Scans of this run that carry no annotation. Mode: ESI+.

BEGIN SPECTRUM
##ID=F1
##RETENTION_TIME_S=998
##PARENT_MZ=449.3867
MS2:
100.1094 | 100
143.1184 | 37
225.2001 | 33
101.1118 | 9
226.1953 | 7
144.1207 | 6
413.2948 | 6
412.2958 | 5
337.2518 | 5
98.0860 | 4
END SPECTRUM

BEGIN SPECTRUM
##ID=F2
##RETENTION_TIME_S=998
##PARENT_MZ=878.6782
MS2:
381.3142 | 100
863.6473 | 89
382.3178 | 86
473.3328 | 76
471.3863 | 75
470.3873 | 72
475.3391 | 67
862.6495 | 66
356.2603 | 61
418.3433 | 54
END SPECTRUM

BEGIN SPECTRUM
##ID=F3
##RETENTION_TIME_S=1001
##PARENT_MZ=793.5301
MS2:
369.2416 | 100
387.2521 | 28
370.2459 | 28
351.2296 | 11
388.2545 | 10
147.0829 | 8
333.2175 | 5
371.2465 | 4
352.2354 | 4
173.0977 | 3
END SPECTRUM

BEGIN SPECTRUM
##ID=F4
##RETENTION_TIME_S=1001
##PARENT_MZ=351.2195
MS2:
289.2047 | 100
335.0945 | 86
333.2130 | 58
349.1856 | 43
296.2269 | 39
311.1071 | 38
307.1053 | 38
291.1941 | 37
293.1871 | 28
335.2193 | 27
END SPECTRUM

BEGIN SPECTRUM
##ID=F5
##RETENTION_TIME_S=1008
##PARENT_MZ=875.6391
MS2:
451.3242 | 100
472.3010 | 81
415.3027 | 70
450.3217 | 57
452.3248 | 44
433.3041 | 40
414.2973 | 36
429.2714 | 31
432.3038 | 30
416.2993 | 23
END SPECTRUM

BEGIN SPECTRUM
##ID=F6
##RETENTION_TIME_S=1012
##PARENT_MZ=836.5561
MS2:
387.2531 | 100
388.2563 | 69
369.2417 | 44
370.2460 | 31
351.2303 | 21
432.3102 | 16
389.2563 | 13
352.2362 | 10
414.3018 | 10
433.3136 | 10
END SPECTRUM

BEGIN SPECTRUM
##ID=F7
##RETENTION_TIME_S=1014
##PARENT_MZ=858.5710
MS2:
473.3141 | 100
472.3075 | 92
474.3105 | 40
387.2501 | 33
424.3074 | 22
369.2426 | 19
355.2579 | 18
371.2454 | 17
456.3011 | 12
455.3116 | 11
END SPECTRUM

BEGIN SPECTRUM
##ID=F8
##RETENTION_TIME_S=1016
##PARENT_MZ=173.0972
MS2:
128.0653 | 100
115.0630 | 49
96.0438 | 47
116.0499 | 36
114.0645 | 30
105.0740 | 28
130.0880 | 10
72.8870 | 8
END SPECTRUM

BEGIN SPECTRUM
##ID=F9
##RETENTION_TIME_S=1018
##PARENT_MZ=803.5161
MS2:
381.2413 | 100
382.2445 | 48
387.2526 | 43
388.2550 | 26
369.2426 | 25
370.2520 | 17
417.2552 | 17
383.2459 | 14
351.2326 | 11
418.2647 | 10
END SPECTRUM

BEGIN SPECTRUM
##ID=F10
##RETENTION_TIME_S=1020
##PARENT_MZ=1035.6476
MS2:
387.2513 | 100
369.2404 | 38
388.2543 | 30
370.2427 | 10
351.2278 | 9
1035.6447 | 5
455.3465 | 4
352.2439 | 4
389.2585 | 4
333.2177 | 4
END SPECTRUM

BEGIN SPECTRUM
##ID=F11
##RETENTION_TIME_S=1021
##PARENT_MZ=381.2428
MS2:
364.1761 | 100
363.2801 | 62
105.0653 | 60
119.0784 | 57
379.2198 | 53
331.2053 | 52
285.1794 | 50
161.0790 | 44
117.0687 | 39
292.1190 | 37
END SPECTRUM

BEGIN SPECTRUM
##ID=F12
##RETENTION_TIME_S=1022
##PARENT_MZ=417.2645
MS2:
381.2435 | 100
349.2066 | 26
105.0707 | 25
302.0947 | 18
382.2481 | 17
107.0814 | 15
119.0764 | 10
331.2038 | 9
398.2404 | 9
319.1991 | 8
END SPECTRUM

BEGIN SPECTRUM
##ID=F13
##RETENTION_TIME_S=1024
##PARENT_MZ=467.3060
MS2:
467.3074 | 100
389.2674 | 15
369.2426 | 7
412.2823 | 7
387.2534 | 6
414.2998 | 5
370.2418 | 4
430.2915 | 4
390.2731 | 4
351.2272 | 4
END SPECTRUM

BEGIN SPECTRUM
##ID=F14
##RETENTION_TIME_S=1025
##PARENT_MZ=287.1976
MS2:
287.1992 | 100
109.0969 | 84
133.0941 | 66
115.0832 | 48
91.0518 | 46
105.0740 | 22
285.0760 | 19
110.1317 | 19
114.0955 | 18
97.0738 | 15
END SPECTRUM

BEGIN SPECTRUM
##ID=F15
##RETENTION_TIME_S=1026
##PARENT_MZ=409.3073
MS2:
356.2872 | 100
357.2900 | 73
407.2360 | 62
393.2970 | 49
279.2287 | 47
321.2565 | 44
274.1083 | 41
277.2137 | 40
105.0736 | 40
271.2224 | 36
END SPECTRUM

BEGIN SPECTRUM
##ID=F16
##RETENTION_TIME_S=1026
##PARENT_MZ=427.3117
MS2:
287.1960 | 100
409.3028 | 52
355.2604 | 32
288.2003 | 15
356.2632 | 14
109.0978 | 14
412.2798 | 11
410.2987 | 8
115.0861 | 7
372.2599 | 7
END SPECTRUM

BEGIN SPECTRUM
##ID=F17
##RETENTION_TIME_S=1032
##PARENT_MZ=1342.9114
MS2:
430.2945 | 100
895.6025 | 83
412.2843 | 55
896.6053 | 46
448.3051 | 38
431.2974 | 29
413.2860 | 15
897.6101 | 14
449.3083 | 12
432.3016 | 5
END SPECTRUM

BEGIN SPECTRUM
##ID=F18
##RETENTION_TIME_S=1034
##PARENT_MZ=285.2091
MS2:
91.0506 | 100
119.0839 | 74
97.0615 | 60
93.0723 | 40
123.1139 | 40
95.0792 | 37
103.0497 | 36
133.0929 | 34
107.0948 | 32
127.1159 | 31
END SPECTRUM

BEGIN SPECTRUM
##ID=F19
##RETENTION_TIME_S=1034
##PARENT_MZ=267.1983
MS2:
107.0823 | 100
95.0801 | 66
123.1101 | 46
105.0622 | 37
91.0632 | 34
120.0566 | 32
111.0993 | 20
90.9771 | 15
END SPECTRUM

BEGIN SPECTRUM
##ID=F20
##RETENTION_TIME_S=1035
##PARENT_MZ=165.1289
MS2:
105.0650 | 100
103.0469 | 37
106.8614 | 15
78.0542 | 11
END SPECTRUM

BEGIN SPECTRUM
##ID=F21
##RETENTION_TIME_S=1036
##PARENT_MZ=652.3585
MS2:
431.2232 | 100
617.3146 | 94
559.2696 | 43
373.1811 | 37
618.3178 | 33
307.1873 | 25
111.0434 | 24
650.4484 | 23
432.2357 | 22
129.0551 | 18
END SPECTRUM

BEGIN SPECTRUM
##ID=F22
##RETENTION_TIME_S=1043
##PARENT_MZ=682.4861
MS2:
430.2947 | 100
448.3046 | 52
431.2964 | 27
449.3098 | 15
432.3060 | 14
414.2992 | 13
450.3183 | 11
412.2821 | 9
337.2518 | 9
235.1832 | 7
END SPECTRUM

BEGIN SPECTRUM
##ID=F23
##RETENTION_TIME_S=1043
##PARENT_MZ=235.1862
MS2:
105.0548 | 100
91.0607 | 73
107.0725 | 73
179.1187 | 67
165.1524 | 63
137.0991 | 54
106.0545 | 33
112.0976 | 33
94.0090 | 32
109.0474 | 32
END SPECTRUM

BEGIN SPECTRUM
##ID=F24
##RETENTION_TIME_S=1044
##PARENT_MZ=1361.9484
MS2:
448.3052 | 100
430.2940 | 31
449.3077 | 30
912.6290 | 28
465.3311 | 20
895.6035 | 19
913.6323 | 19
450.3161 | 16
914.6406 | 14
470.2874 | 13
END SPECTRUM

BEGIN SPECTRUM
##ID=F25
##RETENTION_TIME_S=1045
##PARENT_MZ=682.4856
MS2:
430.2933 | 100
448.3058 | 55
431.2970 | 33
449.3068 | 16
414.2979 | 12
432.3060 | 11
682.4764 | 8
412.2842 | 7
450.3185 | 7
337.2538 | 6
END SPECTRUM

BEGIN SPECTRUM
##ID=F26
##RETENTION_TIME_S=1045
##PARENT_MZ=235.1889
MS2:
105.0452 | 100
94.0131 | 71
111.1189 | 40
104.0664 | 39
123.0580 | 39
87.0297 | 34
179.1286 | 30
137.0925 | 29
158.0981 | 21
106.0435 | 17
END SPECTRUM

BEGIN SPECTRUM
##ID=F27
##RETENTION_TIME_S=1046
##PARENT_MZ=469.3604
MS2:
432.2994 | 100
414.2973 | 44
431.3011 | 28
415.2982 | 18
433.3071 | 16
357.2689 | 15
450.3108 | 14
339.2599 | 11
430.2977 | 11
413.2830 | 11
END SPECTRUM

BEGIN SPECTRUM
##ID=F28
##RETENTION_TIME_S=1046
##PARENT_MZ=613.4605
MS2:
613.4523 | 100
611.3668 | 63
430.2930 | 57
343.2614 | 54
581.4265 | 28
381.2761 | 25
484.8574 | 19
377.2054 | 19
515.2799 | 17
235.1828 | 17
END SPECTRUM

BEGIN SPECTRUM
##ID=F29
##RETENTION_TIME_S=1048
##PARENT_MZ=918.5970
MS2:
471.2871 | 100
470.2856 | 72
472.3048 | 64
474.3559 | 33
473.3212 | 18
420.3253 | 10
475.3465 | 7
448.3049 | 6
430.2959 | 5
412.2762 | 4
END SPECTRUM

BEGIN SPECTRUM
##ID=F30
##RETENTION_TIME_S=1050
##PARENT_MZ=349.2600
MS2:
287.2075 | 100
347.2528 | 100
277.2124 | 87
268.2267 | 65
307.1717 | 63
295.2170 | 48
278.2610 | 38
262.1049 | 36
279.2154 | 34
331.1694 | 34
END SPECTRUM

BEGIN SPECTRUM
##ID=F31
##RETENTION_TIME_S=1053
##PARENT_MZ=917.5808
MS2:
470.2881 | 100
471.2925 | 55
472.2976 | 23
414.3039 | 4
486.2583 | 4
473.2859 | 3
356.2776 | 2
450.3110 | 2
END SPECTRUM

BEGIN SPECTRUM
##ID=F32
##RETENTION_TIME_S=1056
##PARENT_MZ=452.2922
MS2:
414.2986 | 100
399.2564 | 46
353.2472 | 43
415.3021 | 39
339.2626 | 35
417.2598 | 31
371.2655 | 16
418.2618 | 15
432.2954 | 15
321.2592 | 14
END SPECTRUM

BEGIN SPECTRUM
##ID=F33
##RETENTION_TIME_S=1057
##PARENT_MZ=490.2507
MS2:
434.1858 | 100
490.2476 | 55
435.1887 | 31
391.1325 | 19
419.1617 | 18
418.1531 | 13
404.1397 | 13
392.1380 | 10
405.1458 | 7
298.1359 | 7
END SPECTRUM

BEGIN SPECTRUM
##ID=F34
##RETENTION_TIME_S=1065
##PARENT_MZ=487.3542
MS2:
434.1814 | 100
418.1508 | 18
419.1609 | 16
404.1387 | 15
355.2540 | 14
469.3325 | 12
389.2690 | 12
391.1393 | 11
411.2546 | 9
390.1112 | 8
END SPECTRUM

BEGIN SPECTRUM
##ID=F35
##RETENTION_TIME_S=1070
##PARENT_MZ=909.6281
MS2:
522.3582 | 100
523.3615 | 79
521.3575 | 57
469.3410 | 21
335.2398 | 20
524.3622 | 20
336.2369 | 16
467.3260 | 16
468.3342 | 12
337.2459 | 12
END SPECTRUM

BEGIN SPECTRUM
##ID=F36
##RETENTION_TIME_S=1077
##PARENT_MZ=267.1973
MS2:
95.0795 | 100
142.1175 | 60
91.0512 | 36
97.0431 | 29
93.0617 | 26
105.0845 | 23
111.0424 | 20
265.1451 | 20
111.1137 | 17
107.0790 | 15
END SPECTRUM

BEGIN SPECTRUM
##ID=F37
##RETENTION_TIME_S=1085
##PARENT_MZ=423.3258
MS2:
371.2535 | 100
353.2411 | 35
109.0998 | 30
105.0701 | 29
346.1154 | 26
372.2668 | 25
336.2474 | 22
364.1373 | 21
354.2573 | 20
381.2164 | 20
END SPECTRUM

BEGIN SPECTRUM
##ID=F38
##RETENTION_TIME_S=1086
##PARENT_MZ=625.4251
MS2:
571.3960 | 100
589.4023 | 88
607.3869 | 73
590.3885 | 65
573.3976 | 50
572.3712 | 39
591.4005 | 37
608.3994 | 37
335.2194 | 32
587.3077 | 31
END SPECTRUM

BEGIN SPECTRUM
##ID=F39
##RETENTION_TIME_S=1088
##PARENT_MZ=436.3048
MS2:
374.2674 | 100
400.2800 | 47
375.2660 | 22
299.2345 | 16
385.2998 | 15
326.2505 | 11
418.2838 | 11
325.2506 | 9
293.1815 | 9
401.2723 | 9
END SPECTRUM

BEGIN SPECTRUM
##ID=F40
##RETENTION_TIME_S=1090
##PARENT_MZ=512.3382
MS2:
512.3344 | 100
355.2556 | 2
492.3623 | 1
474.3439 | 1
415.3021 | 1
510.2635 | 1
373.2704 | 1
451.2336 | 1
100.0723 | 1
439.3268 | 1
END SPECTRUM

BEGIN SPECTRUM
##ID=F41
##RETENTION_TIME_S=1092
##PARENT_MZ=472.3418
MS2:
472.3379 | 100
439.3089 | 55
470.2669 | 49
457.3217 | 41
455.3145 | 37
305.1904 | 35
417.2762 | 35
419.2820 | 35
394.2323 | 32
357.2789 | 31
END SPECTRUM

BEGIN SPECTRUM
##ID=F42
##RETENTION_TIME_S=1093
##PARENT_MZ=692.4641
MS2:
675.4322 | 100
123.1164 | 64
676.4302 | 45
657.3988 | 41
287.2221 | 29
677.4198 | 27
589.3384 | 27
371.2108 | 22
305.1922 | 20
309.1944 | 19
END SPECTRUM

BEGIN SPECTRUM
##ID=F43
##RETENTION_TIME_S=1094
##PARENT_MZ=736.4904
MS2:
415.2800 | 100
123.1165 | 96
719.4716 | 93
329.2246 | 83
391.2760 | 77
309.1881 | 62
333.2112 | 53
349.2021 | 42
300.1216 | 42
701.4614 | 42
END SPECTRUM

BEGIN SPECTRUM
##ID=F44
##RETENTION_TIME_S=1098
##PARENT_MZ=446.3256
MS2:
428.3048 | 100
355.2684 | 92
105.0720 | 72
430.2879 | 70
337.2425 | 69
95.0793 | 68
412.2839 | 67
444.2971 | 55
409.2889 | 54
321.1033 | 49
END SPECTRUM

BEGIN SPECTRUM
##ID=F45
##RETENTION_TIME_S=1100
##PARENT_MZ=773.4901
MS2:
556.3859 | 100
557.3835 | 80
312.1284 | 25
555.3734 | 22
558.4021 | 21
468.3361 | 13
539.3879 | 13
313.1407 | 13
462.3215 | 11
554.3640 | 11
END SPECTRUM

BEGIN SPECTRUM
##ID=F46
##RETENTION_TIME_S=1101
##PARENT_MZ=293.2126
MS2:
105.0675 | 100
107.0828 | 55
275.2056 | 38
121.0978 | 31
259.1754 | 28
91.0491 | 27
109.0816 | 19
110.0571 | 19
276.2001 | 18
293.2083 | 17
END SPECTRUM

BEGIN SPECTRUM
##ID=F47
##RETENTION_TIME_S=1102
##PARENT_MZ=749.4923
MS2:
749.4842 | 100
532.3851 | 49
533.3897 | 37
534.3998 | 25
514.3685 | 12
146.0610 | 12
535.4117 | 8
515.3789 | 7
271.2038 | 7
158.0569 | 6
END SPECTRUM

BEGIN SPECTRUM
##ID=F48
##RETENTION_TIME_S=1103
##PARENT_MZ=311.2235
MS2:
266.1297 | 100
295.0602 | 29
267.1292 | 14
140.0495 | 11
167.0592 | 10
105.0664 | 5
275.2072 | 3
119.0806 | 2
185.0814 | 2
END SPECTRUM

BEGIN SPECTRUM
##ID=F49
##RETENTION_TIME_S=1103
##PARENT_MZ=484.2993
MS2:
484.3029 | 100
446.3107 | 6
447.3266 | 6
465.3331 | 4
466.2267 | 4
466.3355 | 4
413.2901 | 4
468.3596 | 4
430.3226 | 4
428.2871 | 3
END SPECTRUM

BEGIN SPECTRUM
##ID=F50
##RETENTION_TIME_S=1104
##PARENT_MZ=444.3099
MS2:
442.2821 | 100
337.2415 | 94
407.2786 | 90
371.2714 | 65
405.3027 | 63
390.2768 | 62
119.0830 | 62
317.1698 | 62
398.3046 | 59
409.2921 | 58
END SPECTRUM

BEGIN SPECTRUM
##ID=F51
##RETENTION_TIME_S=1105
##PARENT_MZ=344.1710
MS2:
342.2785 | 100
296.2360 | 74
105.0652 | 61
269.1911 | 55
307.2017 | 40
103.0563 | 39
270.1808 | 32
297.2436 | 31
258.1346 | 31
324.1363 | 31
END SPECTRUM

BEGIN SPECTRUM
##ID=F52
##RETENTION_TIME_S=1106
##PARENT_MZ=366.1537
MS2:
280.1157 | 100
281.1177 | 30
364.2534 | 9
93.0685 | 7
322.1602 | 7
349.2434 | 6
262.0571 | 5
346.1021 | 5
315.1991 | 5
95.0872 | 4
END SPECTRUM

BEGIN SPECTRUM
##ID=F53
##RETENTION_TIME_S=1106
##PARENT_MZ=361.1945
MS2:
258.1374 | 100
126.0890 | 62
105.0701 | 51
172.0935 | 50
359.1847 | 49
324.2732 | 28
325.2082 | 28
284.1564 | 24
327.1434 | 24
95.0831 | 23
END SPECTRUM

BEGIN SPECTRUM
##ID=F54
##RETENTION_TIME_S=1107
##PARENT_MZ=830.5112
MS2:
298.1166 | 100
299.1222 | 78
312.1279 | 41
300.1259 | 23
270.1208 | 22
154.0736 | 22
533.3760 | 18
494.2848 | 15
409.2199 | 13
830.4988 | 12
END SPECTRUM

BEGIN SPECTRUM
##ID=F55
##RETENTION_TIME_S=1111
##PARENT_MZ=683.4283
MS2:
533.3968 | 100
534.3974 | 32
535.4046 | 16
515.3845 | 15
102.0891 | 9
516.3809 | 8
337.2471 | 7
473.3682 | 6
517.3928 | 5
105.0676 | 4
END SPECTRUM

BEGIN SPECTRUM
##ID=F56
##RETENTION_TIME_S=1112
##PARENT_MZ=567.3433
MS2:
412.2859 | 100
414.2982 | 55
567.3441 | 49
549.3406 | 46
565.3275 | 38
413.2891 | 38
532.3239 | 22
355.2381 | 19
531.3126 | 19
550.3458 | 18
END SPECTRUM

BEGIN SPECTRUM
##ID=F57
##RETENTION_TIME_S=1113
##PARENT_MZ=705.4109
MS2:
705.4065 | 100
554.3671 | 31
537.3621 | 17
555.3732 | 15
339.2280 | 11
556.3685 | 8
438.3048 | 8
703.3071 | 6
466.3279 | 5
340.2331 | 5
END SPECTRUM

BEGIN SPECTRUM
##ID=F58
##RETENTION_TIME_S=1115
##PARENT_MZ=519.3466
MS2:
519.3527 | 100
505.3657 | 28
517.3007 | 19
270.0728 | 19
288.0956 | 18
468.3191 | 11
503.3142 | 10
441.3104 | 8
367.3195 | 7
500.4000 | 7
END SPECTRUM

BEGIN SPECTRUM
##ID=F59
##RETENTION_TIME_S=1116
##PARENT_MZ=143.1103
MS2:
113.0308 | 100
112.0287 | 61
119.6930 | 14
67.0026 | 9
END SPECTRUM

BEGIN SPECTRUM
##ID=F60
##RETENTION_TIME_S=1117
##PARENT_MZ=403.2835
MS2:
353.2463 | 100
335.2402 | 94
367.2718 | 84
317.2249 | 56
385.2658 | 48
311.1991 | 22
336.2476 | 21
285.1833 | 21
318.2318 | 19
371.2656 | 19
END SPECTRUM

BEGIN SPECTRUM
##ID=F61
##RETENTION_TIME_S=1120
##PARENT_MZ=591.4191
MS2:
573.4034 | 100
591.4151 | 68
574.4062 | 44
575.4117 | 9
555.3894 | 4
120.0825 | 2
END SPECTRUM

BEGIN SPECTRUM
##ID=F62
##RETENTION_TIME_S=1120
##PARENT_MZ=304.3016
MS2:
304.2998 | 100
287.2131 | 41
91.0503 | 15
288.2183 | 7
92.0535 | 2
109.0987 | 1
END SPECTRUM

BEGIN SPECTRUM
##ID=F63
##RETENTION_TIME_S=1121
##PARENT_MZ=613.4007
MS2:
613.3947 | 100
305.2262 | 59
306.2270 | 42
287.2132 | 32
288.2165 | 18
307.2350 | 13
289.2180 | 10
599.4271 | 7
109.0937 | 5
308.2379 | 4
END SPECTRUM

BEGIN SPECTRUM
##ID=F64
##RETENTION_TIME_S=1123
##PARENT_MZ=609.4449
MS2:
305.2245 | 100
287.2138 | 50
306.2281 | 22
288.2158 | 11
109.1009 | 8
111.1176 | 2
307.2302 | 2
END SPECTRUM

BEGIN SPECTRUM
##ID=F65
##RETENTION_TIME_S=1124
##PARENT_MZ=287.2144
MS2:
287.2130 | 100
105.0655 | 23
109.0992 | 17
142.1148 | 13
212.1697 | 12
270.1705 | 11
285.2754 | 8
149.1147 | 8
107.0492 | 8
272.0963 | 7
END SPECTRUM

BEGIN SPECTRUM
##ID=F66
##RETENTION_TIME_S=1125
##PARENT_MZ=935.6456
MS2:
327.2050 | 100
328.2090 | 80
632.4243 | 79
633.4280 | 38
631.4225 | 31
329.2120 | 29
634.4346 | 11
368.2263 | 4
330.2151 | 3
503.3393 | 3
END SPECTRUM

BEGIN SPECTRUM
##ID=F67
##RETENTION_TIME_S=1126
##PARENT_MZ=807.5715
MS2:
305.2245 | 100
287.2140 | 56
306.2265 | 35
288.2143 | 14
307.2309 | 4
289.2207 | 2
END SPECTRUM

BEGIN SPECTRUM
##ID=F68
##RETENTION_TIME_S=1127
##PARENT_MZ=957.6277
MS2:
349.1835 | 100
654.4059 | 65
327.2031 | 58
653.4125 | 58
350.1919 | 38
655.4063 | 30
305.2283 | 17
287.2083 | 15
328.2071 | 14
351.1911 | 12
END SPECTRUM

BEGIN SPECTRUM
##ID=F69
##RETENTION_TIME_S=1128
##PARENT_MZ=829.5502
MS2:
327.2075 | 100
328.2093 | 44
298.1236 | 33
525.3301 | 22
305.2183 | 9
299.1162 | 8
329.2157 | 7
533.3913 | 7
526.3233 | 6
532.3991 | 5
END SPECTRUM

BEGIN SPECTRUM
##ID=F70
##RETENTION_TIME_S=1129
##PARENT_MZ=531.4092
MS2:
513.4018 | 100
531.4142 | 58
305.2245 | 53
514.4059 | 35
100.0736 | 20
287.2108 | 19
497.4010 | 18
495.3865 | 14
515.4011 | 14
109.0961 | 10
END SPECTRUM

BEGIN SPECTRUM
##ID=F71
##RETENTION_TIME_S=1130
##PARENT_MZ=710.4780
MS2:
535.4076 | 100
534.3994 | 76
536.4122 | 32
305.2219 | 30
517.3958 | 21
710.4844 | 17
287.2156 | 12
516.3837 | 9
518.4005 | 9
499.3853 | 8
END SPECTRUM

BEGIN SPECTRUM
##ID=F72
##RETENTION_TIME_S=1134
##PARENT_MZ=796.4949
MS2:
439.3585 | 100
440.3590 | 63
327.2025 | 33
305.2125 | 29
394.3535 | 27
493.2484 | 24
109.0987 | 23
495.2821 | 21
533.3980 | 21
305.0914 | 19
END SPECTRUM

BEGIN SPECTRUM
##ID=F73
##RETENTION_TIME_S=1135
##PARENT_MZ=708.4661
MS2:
533.3937 | 100
532.3843 | 41
534.3989 | 39
515.3864 | 15
708.4565 | 10
514.3738 | 10
535.4012 | 9
337.2501 | 6
473.3712 | 6
516.3904 | 4
END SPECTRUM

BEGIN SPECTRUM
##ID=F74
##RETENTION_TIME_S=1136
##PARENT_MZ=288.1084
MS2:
288.1047 | 100
126.0375 | 36
99.0249 | 21
98.0097 | 8
127.0338 | 7
109.0614 | 4
121.0593 | 4
136.0602 | 4
138.0865 | 4
286.3167 | 4
END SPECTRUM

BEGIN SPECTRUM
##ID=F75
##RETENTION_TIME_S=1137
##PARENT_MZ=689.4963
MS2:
305.2292 | 100
287.2097 | 65
457.3951 | 40
327.1980 | 40
653.3440 | 30
355.2560 | 29
440.3448 | 25
673.4579 | 24
475.3774 | 24
671.4711 | 22
END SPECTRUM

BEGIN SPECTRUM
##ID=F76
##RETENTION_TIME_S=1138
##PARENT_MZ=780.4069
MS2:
439.3582 | 100
440.3528 | 26
111.0434 | 25
373.1829 | 24
745.3728 | 18
431.2251 | 17
746.3710 | 15
559.2714 | 15
617.3156 | 13
374.1824 | 11
END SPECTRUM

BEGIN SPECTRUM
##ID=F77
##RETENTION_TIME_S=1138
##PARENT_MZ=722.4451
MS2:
533.3892 | 100
532.3865 | 90
534.3983 | 30
514.3717 | 18
515.3824 | 15
305.2248 | 14
287.2150 | 12
429.2651 | 10
708.4559 | 9
438.3211 | 8
END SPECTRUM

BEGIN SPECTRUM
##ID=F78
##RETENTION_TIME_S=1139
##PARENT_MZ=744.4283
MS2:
554.3692 | 100
744.4200 | 52
555.3772 | 30
556.3793 | 18
339.2212 | 13
327.2136 | 11
445.2105 | 11
537.3638 | 10
570.3499 | 9
401.2344 | 9
END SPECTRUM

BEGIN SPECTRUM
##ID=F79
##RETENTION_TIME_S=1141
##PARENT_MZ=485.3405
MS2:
485.3397 | 100
107.0806 | 37
327.2185 | 32
353.2632 | 30
158.1042 | 26
305.2142 | 23
483.3028 | 23
335.2243 | 22
468.2960 | 20
105.0625 | 19
END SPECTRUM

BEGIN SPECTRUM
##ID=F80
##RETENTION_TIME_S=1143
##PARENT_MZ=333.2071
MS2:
279.2341 | 100
333.2023 | 95
297.2360 | 30
261.2168 | 19
298.2282 | 12
316.2282 | 11
280.2420 | 11
315.2272 | 9
120.0782 | 7
105.0718 | 7
END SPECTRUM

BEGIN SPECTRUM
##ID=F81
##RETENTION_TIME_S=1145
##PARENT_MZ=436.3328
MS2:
401.2726 | 100
365.2802 | 84
369.2451 | 83
383.2800 | 59
351.2330 | 53
370.2481 | 32
402.2752 | 22
385.2731 | 20
384.2651 | 18
352.2407 | 14
END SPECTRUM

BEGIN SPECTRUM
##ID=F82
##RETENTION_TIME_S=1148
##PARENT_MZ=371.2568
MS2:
371.2616 | 100
353.2666 | 85
105.0687 | 53
325.2540 | 42
291.2008 | 41
334.2170 | 37
355.2740 | 36
335.2562 | 36
351.2271 | 22
354.2886 | 22
END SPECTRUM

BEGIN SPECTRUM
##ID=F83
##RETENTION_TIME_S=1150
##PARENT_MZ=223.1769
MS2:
115.0525 | 100
109.0926 | 16
99.0793 | 15
205.0774 | 15
107.0744 | 10
119.0500 | 9
105.0646 | 9
168.0650 | 9
149.0940 | 8
142.0599 | 7
END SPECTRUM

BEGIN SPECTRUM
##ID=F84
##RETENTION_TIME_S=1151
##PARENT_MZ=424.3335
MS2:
353.2831 | 100
335.2718 | 49
371.2755 | 44
355.2646 | 30
372.2917 | 25
407.2936 | 22
391.2804 | 14
373.2715 | 10
370.2317 | 10
336.2789 | 8
END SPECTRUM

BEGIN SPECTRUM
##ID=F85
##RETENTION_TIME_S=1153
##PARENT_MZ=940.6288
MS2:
298.2072 | 100
383.2764 | 73
545.3370 | 62
539.1652 | 51
615.3976 | 50
126.0904 | 47
779.8065 | 46
923.6180 | 46
375.2384 | 42
541.3737 | 42
END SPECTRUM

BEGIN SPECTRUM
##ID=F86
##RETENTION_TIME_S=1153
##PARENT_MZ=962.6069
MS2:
962.6005 | 100
505.2050 | 10
91.0479 | 9
130.1639 | 9
851.6340 | 9
911.5081 | 8
357.2398 | 8
616.3842 | 7
661.2795 | 7
935.5980 | 7
END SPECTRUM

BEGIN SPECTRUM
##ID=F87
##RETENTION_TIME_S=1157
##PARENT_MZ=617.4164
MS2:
615.3898 | 100
599.4135 | 64
598.3981 | 39
597.3810 | 39
601.3784 | 38
120.0468 | 33
584.3558 | 25
333.2354 | 23
613.3502 | 22
292.2195 | 22
END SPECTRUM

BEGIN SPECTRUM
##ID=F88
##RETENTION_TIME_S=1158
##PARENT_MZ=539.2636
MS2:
109.0974 | 100
283.0894 | 92
371.2533 | 68
539.2643 | 60
353.2374 | 59
372.2583 | 59
265.0807 | 55
331.1050 | 52
136.0357 | 51
537.2375 | 47
END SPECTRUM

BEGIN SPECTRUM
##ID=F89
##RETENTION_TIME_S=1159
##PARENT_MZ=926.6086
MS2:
539.3358 | 100
527.3485 | 90
539.4885 | 82
425.2054 | 72
366.2005 | 64
619.2853 | 62
541.2365 | 61
443.3028 | 59
494.3374 | 57
413.1430 | 55
END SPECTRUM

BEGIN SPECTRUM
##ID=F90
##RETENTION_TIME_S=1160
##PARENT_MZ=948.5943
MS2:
561.2844 | 100
351.1849 | 63
374.1910 | 59
921.5869 | 57
559.2762 | 55
505.3651 | 53
446.2454 | 49
397.1186 | 48
441.2669 | 48
316.2924 | 46
END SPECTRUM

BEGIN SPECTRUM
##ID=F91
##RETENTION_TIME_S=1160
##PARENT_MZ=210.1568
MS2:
115.0521 | 100
140.0470 | 77
93.0655 | 70
107.0831 | 50
91.0494 | 49
96.0779 | 49
101.1156 | 48
109.1119 | 45
99.0617 | 41
98.0526 | 38
END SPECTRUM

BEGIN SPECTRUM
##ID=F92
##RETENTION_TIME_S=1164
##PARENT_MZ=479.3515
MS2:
444.3112 | 100
426.3034 | 63
445.3210 | 19
462.2778 | 14
427.3024 | 11
337.2562 | 7
355.2708 | 7
441.3477 | 7
109.1038 | 6
463.2809 | 5
END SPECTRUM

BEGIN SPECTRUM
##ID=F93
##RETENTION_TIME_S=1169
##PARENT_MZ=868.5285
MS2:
416.2103 | 100
415.2081 | 88
433.2451 | 42
432.2379 | 36
119.0847 | 35
417.2243 | 29
437.1871 | 25
454.3126 | 23
434.2407 | 22
455.3129 | 14
END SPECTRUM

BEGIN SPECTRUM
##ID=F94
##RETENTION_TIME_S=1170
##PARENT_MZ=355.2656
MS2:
105.0671 | 100
337.2650 | 98
336.2345 | 67
259.1734 | 65
133.0986 | 63
321.2162 | 58
319.2331 | 56
101.0637 | 48
112.0125 | 47
338.0576 | 47
END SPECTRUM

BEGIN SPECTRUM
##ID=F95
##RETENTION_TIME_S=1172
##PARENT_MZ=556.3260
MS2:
556.3256 | 100
132.0443 | 70
539.3810 | 24
150.0545 | 24
371.2533 | 18
500.1586 | 13
383.2451 | 13
456.2356 | 10
538.3077 | 8
554.3669 | 7
END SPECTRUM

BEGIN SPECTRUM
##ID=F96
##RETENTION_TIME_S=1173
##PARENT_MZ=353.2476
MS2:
353.2476 | 100
351.2004 | 91
307.2293 | 63
335.2282 | 63
105.0679 | 60
336.2445 | 55
117.0630 | 50
293.2064 | 39
319.2263 | 35
101.0893 | 34
END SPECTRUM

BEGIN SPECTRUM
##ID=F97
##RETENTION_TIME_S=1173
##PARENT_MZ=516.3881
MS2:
516.3812 | 100
380.3305 | 43
98.0905 | 14
381.3341 | 14
355.2596 | 4
458.3569 | 4
401.2635 | 3
91.0458 | 3
473.3584 | 3
353.2502 | 2
END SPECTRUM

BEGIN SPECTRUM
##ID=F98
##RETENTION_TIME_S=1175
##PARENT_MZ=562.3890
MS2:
544.3776 | 100
412.2809 | 73
508.2032 | 47
545.3754 | 42
413.2813 | 32
509.2211 | 31
430.2881 | 26
351.1947 | 20
356.2567 | 13
366.2848 | 13
END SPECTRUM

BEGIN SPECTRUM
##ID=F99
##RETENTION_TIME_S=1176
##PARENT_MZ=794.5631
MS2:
406.2928 | 100
371.2587 | 96
389.2705 | 81
353.2424 | 69
407.3036 | 56
372.2645 | 35
354.2465 | 29
408.3005 | 21
373.2686 | 18
335.2374 | 18
END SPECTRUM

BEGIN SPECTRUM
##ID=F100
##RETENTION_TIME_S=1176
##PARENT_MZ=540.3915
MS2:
355.2618 | 100
373.2717 | 32
356.2671 | 27
301.1332 | 9
379.1635 | 6
107.0870 | 6
133.0965 | 5
329.1387 | 4
337.2531 | 3
374.2704 | 3
END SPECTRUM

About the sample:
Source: Streptomyces
MS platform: micrOTOF-Q II
Preparation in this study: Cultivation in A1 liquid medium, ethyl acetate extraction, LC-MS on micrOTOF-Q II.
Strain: BRB-033
Material: bacterial culture extract
Medium: A1 liquid medium
Extract: ethyl acetate
Method: micrOTOF-Q II
Title: Marine Bacteria from Sao / Brazil
